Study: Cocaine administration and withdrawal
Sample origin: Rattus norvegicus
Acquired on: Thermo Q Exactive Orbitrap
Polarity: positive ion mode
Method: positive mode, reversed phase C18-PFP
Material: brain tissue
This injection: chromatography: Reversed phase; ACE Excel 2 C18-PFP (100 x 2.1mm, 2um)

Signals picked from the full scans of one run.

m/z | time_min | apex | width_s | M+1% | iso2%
316.2 | 1.24 | 2.9e5 | 2 | - | -
820.3 | 1.25 | 1.0e6 | 3 | - | -
828.5 | 1.25 | 3.0e5 | 3 | 82 | -
828.8 | 1.26 | 5.5e5 | 4 | - | -
837.2 | 1.26 | 1.5e5 | 3 | 24 | 19
901.2 | 1.27 | 6.2e5 | 3 | 17 | 5
909.8 | 1.27 | 4.5e5 | 2 | 13 | 2
982.0 | 1.27 | 3.1e5 | 2 | 94 | 9
202.2 | 1.27 | 3.0e5 | 2 | 17 | 9
918.3 | 1.27 | 1.4e5 | 2 | 38 | -
901.5 | 1.28 | 5.2e5 | 4 | 20 | -
990.6 | 1.28 | 1.7e5 | 3 | 68 | -
153.1 | 1.29 | 6.7e5 | 2 | 7 | -
259.1 | 1.29 | 3.9e5 | 2 | 12 | -
124.2 | 1.29 | 3.8e5 | 3 | - | -
139.1 | 1.29 | 1.9e5 | 4 | - | -
312.1 | 1.29 | 1.5e5 | 3 | 17 | 9
107.2 | 1.29 | 1.8e5 | 3 | 7 | -
332.1 | 1.29 | 1.8e5 | 4 | - | -
391.0 | 1.29 | 1.5e5 | 2 | 20 | -
221.1 | 1.29 | 1.5e5 | 2 | - | -
330.7 | 1.30 | 2.2e5 | 2 | - | -
225.1 | 1.30 | 9.4e6 | 2 | 11 | 2
353.7 | 1.30 | 6.5e5 | 2 | 11 | 5
241.1 | 1.30 | 5.0e5 | 4 | 13 | -
223.1 | 1.30 | 3.9e5 | 2 | - | -
162.0 | 1.30 | 3.3e5 | 2 | - | -
448.8 | 1.30 | 1.6e5 | 2 | 15 | 5
387.1 | 1.30 | 1.5e5 | 2 | 24 | -
130.1 | 1.31 | 7.7e5 | 2 | 9 | -
288.9 | 1.31 | 2.3e5 | 2 | - | -
147.0 | 1.31 | 1.7e5 | 2 | - | -
233.1 | 1.33 | 4.6e5 | 2 | 15 | -
374.1 | 1.33 | 1.8e5 | 2 | - | -
429.8 | 1.34 | 1.1e6 | 2 | 17 | 4
488.7 | 1.34 | 5.9e5 | 2 | 19 | 4
222.1 | 1.34 | 4.8e5 | 2 | - | -
268.1 | 1.34 | 1.4e5 | 3 | 26 | 12
428.6 | 1.34 | 1.4e5 | 4 | - | -
186.1 | 1.34 | 6.8e6 | 2 | 9 | 1
